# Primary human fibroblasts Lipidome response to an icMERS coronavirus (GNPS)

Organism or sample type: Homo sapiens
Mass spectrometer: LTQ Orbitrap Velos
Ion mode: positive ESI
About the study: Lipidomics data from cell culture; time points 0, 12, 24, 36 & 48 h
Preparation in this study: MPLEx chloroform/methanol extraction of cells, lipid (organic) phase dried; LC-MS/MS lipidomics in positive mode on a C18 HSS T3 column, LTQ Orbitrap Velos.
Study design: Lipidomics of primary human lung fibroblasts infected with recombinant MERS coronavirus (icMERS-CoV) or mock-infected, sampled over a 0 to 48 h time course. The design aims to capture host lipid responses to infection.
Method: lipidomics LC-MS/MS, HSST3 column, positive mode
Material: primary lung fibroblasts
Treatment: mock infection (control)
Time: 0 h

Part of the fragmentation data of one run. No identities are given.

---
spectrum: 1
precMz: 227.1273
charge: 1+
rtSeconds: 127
mz_values: [95.1246,109.1229,111.1132,123.0747,127.0556,134.9502,139.1018,149.0954,151.0568,163.0492,167.0779,168.1075,169.0605,181.0406,185.1261,191.1378,195.1303,199.2402,209.0918,209.9605]
intensity_values: [3,6,5,3,3,6,3,3,7,4,8,3,54,14,3,34,3,2,100,4]

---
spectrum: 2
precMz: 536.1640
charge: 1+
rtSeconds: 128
mz_values: [147.0653,149.0445,167.0550,221.0838,223.0629,225.0423,239.0941,281.0503,299.0609,326.9648,341.0167,344.9755,355.0693,359.0275,415.0353,503.1074]
intensity_values: [3,51,13,11,11,4,7,61,100,5,9,21,3,16,47,3]

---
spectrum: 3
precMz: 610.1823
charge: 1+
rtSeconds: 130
mz_values: [149.0444,167.0549,221.0837,225.0420,239.0941,266.9979,281.0502,285.0087,299.0607,344.9755,355.0689,400.9835,415.0351,418.9937,489.0544]
intensity_values: [16,5,25,3,15,4,13,26,21,5,100,10,10,7,2]

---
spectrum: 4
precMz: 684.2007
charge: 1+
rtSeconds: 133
mz_values: [147.0653,149.0444,167.0548,221.0836,223.0629,225.0423,239.0941,266.9973,281.0501,285.0088,295.1020,299.0605,324.9854,341.0166,355.0690,359.0274,400.9837,415.0360,418.9937,429.0877,475.0026]
intensity_values: [2,30,7,34,6,34,21,3,10,20,4,18,2,58,69,100,11,2,6,36,6]

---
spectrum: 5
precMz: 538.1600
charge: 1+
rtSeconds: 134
mz_values: [147.0649,149.0444,150.0433,151.0410,167.0547,168.0553,169.0513,221.0834,222.0837,223.0655,225.0446,226.0416,227.0389,239.0941,241.0911,281.0502,282.0504,283.0474,299.0606,300.0612,301.0577,326.9611,328.9619,341.0165,342.0156,343.0145,344.9744,345.9757,346.9726,357.0670,359.0273,360.0279,361.0244,415.0356,416.0393,417.0328]
intensity_values: [5,98,13,24,24,3,6,10,4,12,9,3,4,6,4,52,26,56,82,37,100,3,9,3,2,11,16,12,41,4,6,5,18,4,3,33]

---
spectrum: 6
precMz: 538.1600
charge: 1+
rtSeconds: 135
mz_values: [281.0528,282.0538,283.0276,505.1447,521.1047]
intensity_values: [8,5,11,38,100]

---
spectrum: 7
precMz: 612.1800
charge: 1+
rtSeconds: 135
mz_values: [149.0444,150.0431,151.0413,167.0550,221.0835,222.0837,223.0799,239.0941,240.0950,241.0903,266.9980,268.9961,281.0501,282.0499,283.0475,285.0085,286.0086,287.0055,299.0605,300.0617,301.0576,344.9759,346.9725,355.0686,356.0690,357.0663,400.9813,401.9834,402.9818,415.0371,416.0365,417.0335,418.9937,419.9969,420.9918,491.0503]
intensity_values: [25,3,5,6,31,9,12,18,5,6,4,3,10,5,10,26,9,21,19,8,17,5,5,63,36,100,4,5,15,4,4,13,3,2,8,3]

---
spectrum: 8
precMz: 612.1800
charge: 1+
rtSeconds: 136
mz_values: [221.0632,223.1679,281.0890,283.1384,355.0945,356.0847,357.1242,371.2546,373.1036,417.2360,579.3025,595.3076]
intensity_values: [5,3,3,5,52,36,100,3,6,2,10,6]

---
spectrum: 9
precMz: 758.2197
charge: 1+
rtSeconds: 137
mz_values: [106.8988,147.0645,149.0444,167.0551,221.0838,223.0639,225.0423,239.0941,266.9978,281.0502,285.0093,299.0608,326.9635,341.0165,344.9755,355.0688,359.0273,400.9837,415.0351,429.0883,475.0008,503.1075]
intensity_values: [3,4,66,19,41,4,32,25,3,68,13,100,4,36,19,45,74,2,57,15,8,4]

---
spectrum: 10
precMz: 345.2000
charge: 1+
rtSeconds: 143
mz_values: [136.9845,139.0938,153.0891,156.0503,169.1308,179.1957,183.0732,188.0462,210.2053,213.1181,214.2137,223.2438,227.2507,228.1762,243.2477,245.2359,249.2554,251.1448,257.3012,265.0440,266.0655,267.2920,271.1922,285.0139,287.1512,291.2852,299.2124,300.2634,301.2359,303.0374,304.0279,309.3051,310.3766,317.2545,327.1653,328.2819]
intensity_values: [8,4,8,5,5,12,8,4,4,8,5,3,9,3,14,6,8,4,7,7,5,3,11,17,8,6,13,12,12,5,7,26,14,6,100,43]

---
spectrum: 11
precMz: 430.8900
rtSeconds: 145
mz_values: [209.0089,210.9849,254.1733,317.3937,318.8964,319.8702,320.9002,321.7539,327.2723,333.1593,341.0971,342.0863,343.0191,343.9609,359.0624,361.1216,367.3720,385.2761,386.1880,395.2103,396.2023,412.3477,413.2174,414.1996,422.0269]
intensity_values: [8,6,2,2,34,4,100,5,2,5,6,16,43,4,5,3,3,3,3,3,2,8,36,11,4]

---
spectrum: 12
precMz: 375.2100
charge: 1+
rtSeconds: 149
mz_values: [101.1103,113.1026,169.1016,187.0641,188.1819,205.2350,213.1946,239.2306,243.2688,245.0843,252.2520,255.1781,256.9590,264.9397,268.1991,270.2098,275.0606,277.0281,286.1660,287.1604,289.2657,294.9189,301.1130,312.2013,315.3052,316.3801,321.1547,322.3548,329.2115,330.2841,331.1479,334.2520,339.3243,340.2918,357.1580,358.2352]
intensity_values: [4,12,7,9,7,6,5,6,5,13,4,10,14,5,5,13,4,26,7,7,5,7,4,15,9,4,5,6,5,13,30,5,7,5,100,84]

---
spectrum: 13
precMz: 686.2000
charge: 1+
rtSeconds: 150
mz_values: [149.0444,151.0410,167.0548,221.0835,222.0831,223.0762,225.0424,226.0421,227.0382,239.0941,240.0947,241.0913,281.0495,283.0447,285.0090,286.0091,287.0066,299.0610,300.0614,301.0589,341.0164,342.0172,343.0142,355.0681,356.0703,357.0664,359.0270,360.0282,361.0247,402.9796,415.0367,420.9918,429.0872,430.0874,431.0852,477.0035]
intensity_values: [54,6,11,43,14,14,43,8,12,28,8,10,13,6,25,8,16,20,9,11,45,28,49,51,23,56,91,47,100,15,6,10,23,15,45,6]

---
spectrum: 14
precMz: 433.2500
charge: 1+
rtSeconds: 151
mz_values: [98.9839,208.9524,210.9493]
intensity_values: [100,17,17]

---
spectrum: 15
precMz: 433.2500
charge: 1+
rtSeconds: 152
mz_values: [208.9792,210.9655,235.0401,243.2648,255.1222,262.1942,263.0936,275.1703,289.2256,300.9179,313.2107,315.1336,318.9459,320.9446,321.9816,322.9325,323.9246,324.8237,333.1196,335.0760,343.2249,345.1252,353.1648,357.2660,369.1970,370.3485,372.1340,373.2318,377.2570,388.2686,389.2455,397.1864,398.3304,405.2372,415.2243,416.3080]
intensity_values: [8,8,2,3,4,6,3,3,2,3,4,4,7,100,12,66,4,3,4,6,2,7,3,3,3,2,5,4,2,7,5,12,6,3,49,37]

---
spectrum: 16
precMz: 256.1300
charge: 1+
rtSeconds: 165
mz_values: [156.1380,174.1485,256.1304]
intensity_values: [13,100,24]

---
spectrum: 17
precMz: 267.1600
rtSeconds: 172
mz_values: [121.0751,123.0738,136.0028,137.1230,149.0885,151.1708,161.1742,165.0545,167.1064,169.1208,179.1758,183.0599,185.2324,191.1444,193.1224,197.0975,203.1863,205.1518,207.1082,209.1519,211.1321,221.1582,221.7607,223.1914,225.2868,231.2399,235.1665,239.2457,249.1510,250.0139]
intensity_values: [2,9,5,3,3,4,2,5,4,17,7,9,3,3,5,8,10,4,17,13,6,44,4,3,5,21,4,7,100,4]

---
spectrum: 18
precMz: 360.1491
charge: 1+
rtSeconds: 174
mz_values: [99.1380,123.0628,133.1429,155.1456,157.1743,169.1498,183.1372,197.2130,213.2134,219.2028,227.2624,241.1517,241.9955,263.2207,279.2523,283.2538,285.3018,289.1436,297.2143,300.2058,302.1938,304.1898,307.0921,309.1968,314.2190,315.1895,316.1804,324.3441,325.1760,328.2914,329.3518,338.3606,341.3410,342.3126,343.2122,344.1227]
intensity_values: [2,3,3,3,3,2,4,3,2,5,2,9,2,12,3,8,8,3,18,4,2,3,7,4,5,35,7,7,64,3,2,3,8,38,100,3]

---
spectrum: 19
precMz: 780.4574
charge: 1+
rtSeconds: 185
mz_values: [95.0489,99.0438,103.0387,109.0645,111.0438,113.0594,117.0907,125.0593,129.0541,131.0698,133.0854,137.0592,155.0697,173.0802,175.0960,177.1115,184.0726,199.0958,243.1219,287.1483]
intensity_values: [5,35,2,2,28,6,5,13,10,9,100,7,25,7,4,13,3,4,2,3]

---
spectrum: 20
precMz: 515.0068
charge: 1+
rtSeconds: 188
mz_values: [104.9922,186.9950,268.9979]
intensity_values: [36,100,60]

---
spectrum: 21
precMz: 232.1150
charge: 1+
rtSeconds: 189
mz_values: [127.0917,128.0451,132.1487,134.0875,143.1294,150.0271,158.0951,166.1318,171.1389,172.9544,174.0429,175.1509,186.0345,188.1284,190.1883,191.1159,196.1442,197.1591,199.1245,200.1375,202.1106,204.1570,214.2292,215.1328]
intensity_values: [15,5,16,11,6,10,30,7,5,16,30,3,3,12,13,5,26,11,4,12,3,6,47,100]

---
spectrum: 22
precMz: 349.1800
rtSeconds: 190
mz_values: [133.1541,139.9874,179.1998,193.2447,195.1935,207.0815,208.9969,219.2200,229.2508,230.2418,233.1289,235.2198,236.1407,247.2501,249.1446,251.2760,257.8759,261.2148,267.1703,274.1778,275.2462,277.2513,289.1669,290.1915,291.2491,293.2497,303.3795,313.3675,314.3774,317.3002,319.2699,327.1478,330.6600,331.3472,340.2835,340.9157]
intensity_values: [5,48,10,13,4,6,4,5,23,4,4,15,5,8,12,5,5,24,100,13,4,8,68,5,19,4,8,8,4,10,7,5,6,47,33,36]

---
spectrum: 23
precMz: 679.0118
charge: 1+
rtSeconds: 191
mz_values: [104.9921,186.9949,268.9978]
intensity_values: [11,42,100]

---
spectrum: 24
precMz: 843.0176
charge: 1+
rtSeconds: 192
mz_values: [433.0807,515.0587,597.0543,679.0275,761.0557]
intensity_values: [3,25,7,100,37]

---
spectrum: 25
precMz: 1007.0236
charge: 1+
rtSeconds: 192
mz_values: [515.0206,678.1586,679.0701,761.1533,841.4861,842.4733,843.1342,925.0706]
intensity_values: [3,2,11,7,2,8,100,24]

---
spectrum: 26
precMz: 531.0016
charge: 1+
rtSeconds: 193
mz_values: [104.9921,123.0415,128.9532,144.9843,186.9948,202.9684,226.9872,268.9979,284.9706,308.9896,325.1616]
intensity_values: [11,3,4,19,27,5,100,25,2,3,2]

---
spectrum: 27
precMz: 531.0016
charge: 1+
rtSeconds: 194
mz_values: [325.1870,367.0528,399.3663,443.2693,449.0242,457.3507,471.2865,473.0393,487.0446,499.3031,513.2546,514.2227,522.9154]
intensity_values: [3,3,3,4,13,4,2,52,100,3,5,3,6]

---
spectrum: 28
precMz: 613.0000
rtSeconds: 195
mz_values: [221.0975,223.0647,281.0616,282.2154,283.1537,309.1217,353.2769,355.0469,356.0881,357.0475,358.0576,367.2762,369.2767,371.1741,372.1845,373.1607,374.1411,381.2854,397.2325,407.1739,455.2287,483.3342,493.4917,499.4627,507.9312,519.0319,531.0197,551.1846,553.3585,555.2484,569.0199,580.3063,581.4232,595.4111,596.4900,604.9302]
intensity_values: [7,6,8,4,4,4,5,56,76,100,59,5,5,4,3,6,4,4,5,4,5,8,3,4,5,3,8,4,11,9,14,7,4,12,5,6]

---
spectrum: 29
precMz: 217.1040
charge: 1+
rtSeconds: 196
mz_values: [59.0796,83.0288,94.0724,95.0838,97.0790,98.0683,99.0916,103.1128,109.1141,111.1116,113.1469,119.1121,123.0954,125.1267,129.0946,135.0019,136.1076,138.0317,144.1569,155.0183,156.0858,156.9827,159.0944,170.1691,171.0919,172.0398,173.1461,175.8271,183.1819,185.1577,187.0858,187.8407,189.1522,198.1867,199.1175,200.0758]
intensity_values: [8,56,3,10,3,99,3,3,4,11,38,3,11,3,6,8,4,95,3,74,74,19,6,3,8,46,15,4,6,8,99,9,9,3,100,20]

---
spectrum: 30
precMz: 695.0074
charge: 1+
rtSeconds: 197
mz_values: [377.0723,381.3686,403.4383,409.3033,423.4159,424.4332,435.4633,438.3249,449.3734,457.2733,472.3585,504.4785,521.4062,524.3616,537.5880,571.4128,577.3356,583.5568,590.4532,601.4283,607.5477,608.1672,623.5970,624.4610,626.4694,632.7911,633.5275,635.5759,637.3114,642.9512,651.1780,663.7379,665.1282,677.4985,678.4781,686.2603]
intensity_values: [3,2,2,4,2,3,3,2,2,2,3,3,2,2,2,2,3,2,2,3,3,2,2,3,2,3,3,3,4,4,3,8,5,100,39,48]
